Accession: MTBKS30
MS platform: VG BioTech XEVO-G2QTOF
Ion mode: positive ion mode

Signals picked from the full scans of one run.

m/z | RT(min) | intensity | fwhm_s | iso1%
179.049 | 1.54 | 3.3e2 | 3 | -
264.109 | 1.55 | 3.5e2 | 2 | -
128.951 | 1.56 | 4.0e2 | 4 | -
130.046 | 1.56 | 3.3e2 | 1 | -
147.028 | 1.57 | 3.7e2 | 2 | 13
130.050 | 1.61 | 3.5e2 | 7 | -
111.004 | 1.62 | 3.1e2 | 1 | -
335.939 | 1.62 | 3.2e2 | 1 | -
111.081 | 1.63 | 3.7e2 | 1 | -
263.955 | 1.64 | 3.2e2 | 1 | -
182.079 | 1.64 | 3.0e2 | 1 | -
308.103 | 1.66 | 3.6e2 | 1 | -
202.952 | 1.66 | 6.1e2 | 6 | -
308.087 | 1.66 | 5.8e2 | 1 | -
139.004 | 1.66 | 5.5e2 | 1 | -
157.011 | 1.66 | 3.0e2 | 1 | -
130.964 | 1.67 | 3.3e2 | 1 | -
139.001 | 1.67 | 5.2e2 | 1 | -
130.967 | 1.68 | 6.3e2 | 4 | -
128.951 | 1.70 | 5.7e2 | 7 | -
202.950 | 1.70 | 5.5e2 | 5 | -
139.002 | 1.71 | 5.1e2 | 2 | 10
381.207 | 1.72 | 5.0e2 | 0 | -
373.229 | 1.73 | 3.3e2 | 1 | -
144.128 | 1.73 | 5.5e2 | 4 | -
144.125 | 1.73 | 3.8e2 | 2 | -
381.204 | 1.74 | 7.4e2 | 1 | 22
332.139 | 1.74 | 2.9e2 | 3 | -
111.080 | 1.75 | 6.2e2 | 4 | -
381.207 | 1.75 | 5.6e2 | 1 | 23
182.088 | 1.75 | 3.1e2 | 1 | -
202.948 | 1.75 | 3.4e2 | 1 | -
307.089 | 1.76 | 2.9e2 | 1 | -
116.070 | 1.77 | 3.8e2 | 3 | -
202.953 | 1.77 | 4.5e2 | 1 | -
116.074 | 1.77 | 3.6e2 | 1 | -
307.078 | 1.77 | 3.1e2 | 1 | -
198.149 | 1.78 | 7.2e2 | 3 | -
136.076 | 1.78 | 4.9e2 | 2 | -
113.964 | 1.78 | 3.0e2 | 1 | -
128.948 | 1.78 | 3.7e2 | 1 | -
229.124 | 1.79 | 4.7e2 | 1 | -
186.956 | 1.80 | 3.1e2 | 2 | -
121.067 | 1.80 | 5.5e2 | 1 | -
307.583 | 1.81 | 4.0e2 | 1 | -
307.579 | 1.83 | 2.9e2 | 1 | -
202.989 | 1.83 | 5.1e2 | 1 | -
184.984 | 1.85 | 3.7e2 | 1 | -
155.544 | 1.85 | 3.7e2 | 1 | -
200.132 | 1.86 | 4.9e2 | 0 | -
271.037 | 1.86 | 3.8e2 | 2 | -
133.105 | 1.86 | 5.1e2 | 4 | -
270.029 | 1.87 | 3.8e2 | 1 | -
152.055 | 1.88 | 6.6e2 | 3 | -
198.149 | 1.88 | 6.6e2 | 2 | -
307.083 | 1.89 | 4.9e2 | 3 | -
139.003 | 1.89 | 3.1e2 | 2 | -
141.958 | 1.90 | 6.3e2 | 3 | -
169.978 | 1.90 | 3.7e2 | 1 | -
137.048 | 1.91 | 3.2e2 | 1 | -
202.951 | 1.91 | 6.4e2 | 2 | -
111.021 | 1.91 | 3.2e2 | 1 | -
284.097 | 1.92 | 5.9e2 | 2 | -
186.958 | 1.92 | 3.5e2 | 1 | -
182.986 | 1.92 | 4.1e2 | 3 | -
198.150 | 1.93 | 6.1e2 | 3 | -
411.072 | 1.93 | 4.0e2 | 1 | -
186.076 | 1.93 | 4.7e2 | 3 | -
308.092 | 1.93 | 5.8e2 | 2 | -
141.955 | 1.93 | 4.1e2 | 1 | -
307.083 | 1.94 | 3.9e2 | 1 | -
188.095 | 1.95 | 4.6e2 | 1 | -
411.071 | 1.96 | 3.8e2 | 1 | -
169.975 | 1.96 | 3.3e2 | 1 | -
426.022 | 1.97 | 3.2e2 | 2 | -
188.092 | 1.97 | 5.5e2 | 3 | -
186.959 | 1.97 | 3.0e2 | 2 | -
411.064 | 1.97 | 4.4e2 | 2 | -
109.065 | 1.98 | 3.0e2 | 1 | -
313.095 | 1.98 | 5.3e2 | 1 | -
164.042 | 1.98 | 4.8e2 | 1 | -
202.136 | 1.98 | 3.6e2 | 2 | -
411.070 | 1.99 | 7.0e2 | 1 | -
426.034 | 1.99 | 3.7e2 | 1 | 30
186.955 | 1.99 | 3.6e2 | 2 | -
221.094 | 1.99 | 3.6e2 | 1 | -
113.963 | 1.99 | 2.9e2 | 2 | -
426.024 | 2.00 | 4.4e2 | 2 | 31
180.087 | 2.00 | 3.1e2 | 1 | -
337.090 | 2.00 | 3.8e2 | 1 | -
169.977 | 2.01 | 3.6e2 | 2 | -
356.107 | 2.01 | 3.2e2 | 3 | -
411.067 | 2.01 | 6.8e2 | 2 | -
141.110 | 2.01 | 4.2e2 | 4 | -
193.070 | 2.01 | 7.1e2 | 7 | -
353.087 | 2.01 | 6.4e2 | 2 | -
411.075 | 2.01 | 5.5e2 | 1 | -
157.050 | 2.01 | 3.0e2 | 2 | -
164.043 | 2.01 | 6.6e2 | 3 | -
166.085 | 2.01 | 3.0e2 | 1 | -
313.088 | 2.01 | 4.6e2 | 1 | -
203.081 | 2.02 | 3.7e2 | 1 | -
128.951 | 2.02 | 5.1e2 | 1 | -
164.041 | 2.02 | 5.4e2 | 2 | -
353.078 | 2.02 | 3.1e2 | 1 | -
163.087 | 2.03 | 7.3e2 | 3 | -
202.953 | 2.03 | 4.6e2 | 1 | -
353.083 | 2.03 | 4.0e2 | 2 | -
467.052 | 2.03 | 4.2e2 | 1 | -
221.089 | 2.03 | 3.8e2 | 1 | -
308.093 | 2.03 | 3.1e2 | 1 | -
605.238 | 2.04 | 4.3e2 | 1 | -
313.092 | 2.04 | 3.1e2 | 1 | -
153.040 | 2.04 | 3.5e2 | 1 | -
185.137 | 2.04 | 3.1e2 | 1 | -
308.089 | 2.05 | 3.4e2 | 1 | -
128.952 | 2.05 | 4.8e2 | 1 | -
168.102 | 2.05 | 6.8e2 | 3 | -
305.065 | 2.05 | 4.1e2 | 1 | -
129.054 | 2.06 | 3.0e2 | 2 | -
308.095 | 2.06 | 3.1e2 | 1 | -
166.087 | 2.07 | 3.5e2 | 5 | -
538.119 | 2.07 | 5.0e2 | 2 | -
113.964 | 2.07 | 3.2e2 | 1 | -
210.078 | 2.07 | 3.2e2 | 3 | -
180.093 | 2.07 | 3.1e2 | 1 | -
303.085 | 2.08 | 5.7e2 | 2 | -
239.177 | 2.08 | 6.1e2 | 3 | -
180.086 | 2.09 | 3.1e2 | 4 | -
202.951 | 2.09 | 5.3e2 | 4 | -
539.122 | 2.09 | 4.1e2 | 2 | -
169.977 | 2.11 | 4.6e2 | 3 | -
128.951 | 2.11 | 5.6e2 | 6 | -
342.139 | 2.11 | 3.7e2 | 2 | -
180.090 | 2.11 | 3.6e2 | 1 | -
182.985 | 2.12 | 3.2e2 | 3 | -
150.073 | 2.13 | 3.3e2 | 1 | -
186.958 | 2.13 | 4.9e2 | 3 | -
111.020 | 2.14 | 3.0e2 | 5 | -
127.070 | 2.14 | 7.4e2 | 1 | -
163.036 | 2.15 | 4.1e2 | 1 | -
202.954 | 2.15 | 3.4e2 | 1 | -
182.985 | 2.15 | 3.6e2 | 1 | -
186.957 | 2.15 | 3.5e2 | 1 | -
202.950 | 2.17 | 4.9e2 | 2 | -
186.955 | 2.18 | 3.3e2 | 1 | -
110.020 | 2.18 | 4.1e2 | 1 | -
139.039 | 2.18 | 3.7e2 | 2 | -
202.952 | 2.18 | 6.6e2 | 1 | -
171.993 | 2.18 | 3.3e2 | 2 | -
355.105 | 2.19 | 7.2e2 | 2 | -
411.061 | 2.19 | 3.4e2 | 1 | -
202.947 | 2.19 | 3.3e2 | 1 | -
355.102 | 2.19 | 7.0e2 | 4 | -
193.071 | 2.19 | 6.5e2 | 4 | 16
163.039 | 2.19 | 3.7e2 | 1 | -
182.985 | 2.19 | 4.1e2 | 2 | -
111.020 | 2.20 | 3.8e2 | 1 | -
110.022 | 2.21 | 3.6e2 | 1 | -
169.975 | 2.21 | 3.4e2 | 1 | -
271.077 | 2.21 | 3.0e2 | 1 | -
142.123 | 2.21 | 5.1e2 | 4 | -
206.050 | 2.21 | 3.3e2 | 2 | -
247.130 | 2.22 | 4.2e2 | 1 | -
186.957 | 2.22 | 4.1e2 | 6 | -
252.144 | 2.22 | 2.9e2 | 2 | -
130.966 | 2.23 | 7.5e2 | 15 | -
169.979 | 2.23 | 3.7e2 | 1 | -
171.993 | 2.24 | 3.1e2 | 3 | -
355.102 | 2.24 | 4.0e2 | 1 | -
110.020 | 2.24 | 3.2e2 | 3 | -
163.039 | 2.25 | 6.2e2 | 2 | -
182.986 | 2.25 | 3.4e2 | 3 | -
111.023 | 2.27 | 3.4e2 | 1 | -
169.980 | 2.27 | 4.4e2 | 1 | -
149.062 | 2.27 | 4.1e2 | 1 | -
171.994 | 2.27 | 3.6e2 | 2 | -
128.949 | 2.27 | 5.9e2 | 1 | -
121.065 | 2.27 | 3.0e2 | 2 | -
131.049 | 2.28 | 5.3e2 | 3 | -
163.038 | 2.28 | 4.0e2 | 1 | -
142.123 | 2.28 | 5.0e2 | 3 | -
428.183 | 2.28 | 3.2e2 | 1 | -
428.196 | 2.29 | 5.3e2 | 2 | -
158.070 | 2.29 | 3.0e2 | 2 | -
128.951 | 2.29 | 6.7e2 | 2 | -
135.068 | 2.29 | 5.1e2 | 2 | -
149.059 | 2.29 | 4.6e2 | 1 | -
428.192 | 2.29 | 6.4e2 | 2 | 21
197.078 | 2.29 | 4.2e2 | 0 | -
202.955 | 2.30 | 3.7e2 | 1 | -
100.075 | 2.30 | 7.4e2 | 2 | -
197.084 | 2.30 | 4.4e2 | 1 | -
202.952 | 2.30 | 4.3e2 | 1 | -
186.954 | 2.32 | 3.9e2 | 1 | -
171.994 | 2.33 | 3.0e2 | 3 | -
100.077 | 2.33 | 7.2e2 | 2 | -
141.960 | 2.33 | 4.2e2 | 2 | -
428.192 | 2.33 | 3.2e2 | 0 | -
169.977 | 2.34 | 4.1e2 | 3 | -
202.951 | 2.34 | 3.9e2 | 2 | -
182.987 | 2.34 | 3.8e2 | 1 | -
182.985 | 2.35 | 3.3e2 | 2 | -
110.020 | 2.36 | 3.9e2 | 2 | -
202.954 | 2.36 | 3.9e2 | 1 | -
169.979 | 2.37 | 5.6e2 | 1 | -
141.956 | 2.37 | 3.4e2 | 0 | -
182.989 | 2.37 | 3.1e2 | 1 | -
202.952 | 2.38 | 4.3e2 | 2 | -
141.959 | 2.38 | 4.0e2 | 2 | -
169.046 | 2.39 | 3.9e2 | 0 | -
221.124 | 2.39 | 4.1e2 | 3 | -
186.956 | 2.40 | 4.5e2 | 1 | -
169.051 | 2.40 | 3.5e2 | 1 | -
171.994 | 2.41 | 3.2e2 | 3 | -
186.958 | 2.41 | 4.4e2 | 1 | -
691.202 | 2.41 | 4.1e2 | 1 | -
202.952 | 2.41 | 3.9e2 | 1 | -
128.948 | 2.41 | 3.7e2 | 1 | -
221.118 | 2.41 | 3.8e2 | 2 | -
202.104 | 2.41 | 3.4e2 | 1 | -
517.122 | 2.42 | 5.4e2 | 1 | -
273.060 | 2.42 | 3.9e2 | 1 | -
518.126 | 2.42 | 3.1e2 | 1 | -
691.193 | 2.43 | 6.4e2 | 1 | -
202.108 | 2.43 | 3.5e2 | 1 | -
709.195 | 2.43 | 4.2e2 | 1 | 43
660.183 | 2.43 | 4.1e2 | 1 | -
499.131 | 2.44 | 4.3e2 | 1 | -
110.018 | 2.44 | 3.5e2 | 2 | -
141.957 | 2.44 | 4.0e2 | 3 | -
481.200 | 2.45 | 3.5e2 | 1 | -
169.980 | 2.45 | 3.3e2 | 1 | -
747.153 | 2.45 | 3.7e2 | 1 | -
726.235 | 2.45 | 3.4e2 | 1 | -
171.995 | 2.45 | 3.9e2 | 4 | -
169.976 | 2.46 | 5.1e2 | 1 | -
220.108 | 2.46 | 3.0e2 | 0 | -
382.061 | 2.46 | 2.9e2 | 1 | -
709.177 | 2.46 | 5.3e2 | 1 | -
660.171 | 2.46 | 6.1e2 | 3 | -
710.209 | 2.46 | 3.6e2 | 2 | -
164.044 | 2.46 | 3.0e2 | 1 | -
747.164 | 2.46 | 3.0e2 | 2 | -
182.982 | 2.46 | 3.0e2 | 1 | -
158.081 | 2.46 | 6.4e2 | 3 | -
341.067 | 2.46 | 4.4e2 | 1 | -
169.978 | 2.46 | 3.3e2 | 1 | -
481.204 | 2.46 | 3.0e2 | 1 | -
500.132 | 2.47 | 2.9e2 | 2 | -
710.196 | 2.47 | 4.8e2 | 1 | 40
707.175 | 2.47 | 4.3e2 | 1 | -
179.035 | 2.47 | 3.6e2 | 4 | -
181.045 | 2.47 | 3.1e2 | 1 | -
518.130 | 2.48 | 6.3e2 | 1 | -
157.050 | 2.48 | 3.3e2 | 1 | -
141.957 | 2.48 | 5.2e2 | 1 | -
382.063 | 2.48 | 3.1e2 | 1 | -
111.018 | 2.48 | 3.0e2 | 1 | -
327.108 | 2.48 | 5.4e2 | 2 | -
689.180 | 2.48 | 3.3e2 | 1 | -
689.168 | 2.49 | 4.0e2 | 1 | -
135.043 | 2.49 | 3.7e2 | 3 | -
692.201 | 2.49 | 4.8e2 | 1 | -
707.175 | 2.49 | 4.5e2 | 2 | -
705.166 | 2.49 | 7.2e2 | 1 | 57
396.130 | 2.49 | 3.6e2 | 2 | -
179.031 | 2.49 | 4.1e2 | 1 | -
691.165 | 2.49 | 3.8e2 | 1 | -
129.053 | 2.49 | 3.5e2 | 2 | -
516.129 | 2.49 | 3.5e2 | 3 | -
151.039 | 2.49 | 3.4e2 | 2 | -
747.159 | 2.49 | 3.3e2 | 2 | -
692.181 | 2.49 | 4.3e2 | 1 | -
707.184 | 2.49 | 4.2e2 | 1 | 31
186.958 | 2.49 | 3.4e2 | 3 | -
710.206 | 2.50 | 6.3e2 | 1 | -
341.065 | 2.50 | 6.3e2 | 2 | -
516.106 | 2.50 | 3.0e2 | 1 | -
353.086 | 2.50 | 4.2e2 | 4 | -
142.122 | 2.50 | 4.0e2 | 1 | -
182.984 | 2.50 | 2.9e2 | 2 | -
139.037 | 2.50 | 2.9e2 | 1 | -
705.159 | 2.50 | 6.0e2 | 1 | 42
320.170 | 2.50 | 6.3e2 | 3 | 30
135.041 | 2.51 | 2.9e2 | 1 | -
141.956 | 2.51 | 4.1e2 | 1 | -
499.132 | 2.51 | 5.0e2 | 1 | -
337.096 | 2.52 | 4.1e2 | 1 | -
111.020 | 2.52 | 3.9e2 | 4 | -
181.050 | 2.52 | 3.3e2 | 4 | -
516.120 | 2.52 | 3.2e2 | 1 | -
158.118 | 2.52 | 3.2e2 | 1 | -
186.954 | 2.52 | 3.9e2 | 2 | -
142.122 | 2.52 | 3.6e2 | 1 | -
169.976 | 2.53 | 4.7e2 | 1 | -
337.091 | 2.53 | 3.5e2 | 1 | -
515.119 | 2.53 | 5.7e2 | 2 | -
141.958 | 2.54 | 3.9e2 | 2 | -
517.136 | 2.54 | 4.9e2 | 1 | -
182.983 | 2.55 | 3.0e2 | 1 | -
517.121 | 2.55 | 4.0e2 | 1 | -
186.957 | 2.56 | 5.4e2 | 2 | -
691.187 | 2.56 | 3.4e2 | 2 | -
709.203 | 2.57 | 3.9e2 | 1 | -
110.020 | 2.58 | 4.4e2 | 1 | -
335.104 | 2.58 | 2.9e2 | 1 | -
169.970 | 2.58 | 2.9e2 | 1 | -
206.041 | 2.58 | 3.6e2 | 1 | -
517.133 | 2.59 | 5.8e2 | 1 | -
169.977 | 2.59 | 3.9e2 | 5 | -
517.126 | 2.59 | 3.8e2 | 3 | -
202.950 | 2.59 | 4.5e2 | 2 | -
142.123 | 2.60 | 3.1e2 | 1 | -
158.118 | 2.60 | 3.1e2 | 2 | -
110.019 | 2.61 | 4.4e2 | 4 | -
709.198 | 2.61 | 3.2e2 | 3 | 43
128.946 | 2.61 | 2.9e2 | 3 | -
449.033 | 2.64 | 4.2e2 | 2 | -
128.950 | 2.64 | 3.4e2 | 1 | -
193.072 | 2.64 | 5.3e2 | 3 | -
408.015 | 2.64 | 6.4e2 | 2 | -
760.097 | 2.64 | 4.2e2 | 1 | -
409.014 | 2.64 | 3.5e2 | 1 | -
156.103 | 2.65 | 3.7e2 | 3 | -
1116.214 | 2.65 | 3.0e2 | 1 | -
354.095 | 2.65 | 7.0e2 | 2 | -
157.049 | 2.65 | 3.4e2 | 3 | -
763.107 | 2.65 | 5.9e2 | 1 | -
761.117 | 2.65 | 3.1e2 | 1 | -
391.043 | 2.66 | 5.7e2 | 3 | -
288.016 | 2.66 | 6.5e2 | 2 | -
1116.234 | 2.66 | 4.5e2 | 2 | -
288.021 | 2.66 | 4.2e2 | 1 | -
551.129 | 2.66 | 4.1e2 | 1 | -
142.125 | 2.66 | 3.7e2 | 2 | -
158.964 | 2.66 | 4.1e2 | 0 | -
728.167 | 2.67 | 4.1e2 | 1 | -
377.083 | 2.67 | 4.0e2 | 1 | -
180.038 | 2.67 | 3.9e2 | 2 | -
298.095 | 2.67 | 4.6e2 | 2 | -
498.005 | 2.67 | 3.3e2 | 1 | -
601.083 | 2.67 | 3.2e2 | 1 | -
763.092 | 2.67 | 2.9e2 | 1 | -
1115.217 | 2.67 | 5.1e2 | 1 | -
551.123 | 2.67 | 4.9e2 | 1 | -
391.042 | 2.67 | 3.8e2 | 1 | 37
394.066 | 2.67 | 4.6e2 | 1 | -
157.048 | 2.67 | 3.7e2 | 1 | -
1470.312 | 2.67 | 3.0e2 | 2 | -
497.108 | 2.68 | 6.5e2 | 1 | 26
1114.196 | 2.68 | 4.2e2 | 3 | -
395.061 | 2.68 | 3.4e2 | 3 | -
728.669 | 2.68 | 3.1e2 | 1 | 60
517.136 | 2.68 | 5.5e2 | 1 | -
1114.215 | 2.68 | 3.3e2 | 1 | -
354.090 | 2.68 | 7.0e2 | 1 | -
1119.224 | 2.68 | 4.4e2 | 2 | 20
517.123 | 2.68 | 4.0e2 | 1 | -
142.123 | 2.68 | 3.5e2 | 4 | -
728.681 | 2.68 | 4.2e2 | 1 | -
338.101 | 2.68 | 4.2e2 | 1 | -
1472.288 | 2.68 | 3.3e2 | 2 | 56
515.116 | 2.69 | 7.5e2 | 3 | -
288.012 | 2.69 | 4.2e2 | 1 | -
728.173 | 2.69 | 5.6e2 | 3 | -
515.121 | 2.69 | 7.5e2 | 2 | -
517.128 | 2.69 | 5.5e2 | 1 | -
707.184 | 2.69 | 5.3e2 | 2 | -
335.079 | 2.69 | 4.7e2 | 3 | -
135.043 | 2.69 | 4.7e2 | 4 | -
763.107 | 2.69 | 4.4e2 | 1 | -
288.022 | 2.69 | 4.2e2 | 1 | -
394.067 | 2.70 | 4.8e2 | 1 | -
1471.294 | 2.70 | 4.3e2 | 3 | -
601.073 | 2.70 | 3.0e2 | 2 | -
287.118 | 2.70 | 7.0e2 | 1 | -
449.193 | 2.70 | 4.8e2 | 2 | 26
338.097 | 2.70 | 5.6e2 | 1 | -
499.133 | 2.71 | 7.0e2 | 0 | -
551.122 | 2.71 | 5.6e2 | 3 | -
307.083 | 2.71 | 4.1e2 | 1 | -
709.189 | 2.71 | 3.2e2 | 1 | -
354.092 | 2.71 | 7.6e2 | 1 | -
326.094 | 2.71 | 3.0e2 | 1 | -
449.205 | 2.71 | 4.0e2 | 1 | -
135.047 | 2.71 | 3.1e2 | 1 | -
692.208 | 2.72 | 3.8e2 | 1 | -
515.120 | 2.72 | 6.1e2 | 2 | -
1118.237 | 2.72 | 4.3e2 | 1 | 28
307.167 | 2.73 | 6.6e2 | 1 | -
354.096 | 2.73 | 7.0e2 | 3 | -
692.183 | 2.73 | 4.5e2 | 2 | -
145.032 | 2.73 | 3.4e2 | 1 | -
408.014 | 2.74 | 4.5e2 | 1 | -
454.016 | 2.74 | 2.9e2 | 2 | -
447.115 | 2.74 | 4.8e2 | 1 | -
374.078 | 2.74 | 2.9e2 | 1 | -
517.135 | 2.75 | 3.3e2 | 3 | -
288.022 | 2.75 | 3.2e2 | 2 | -
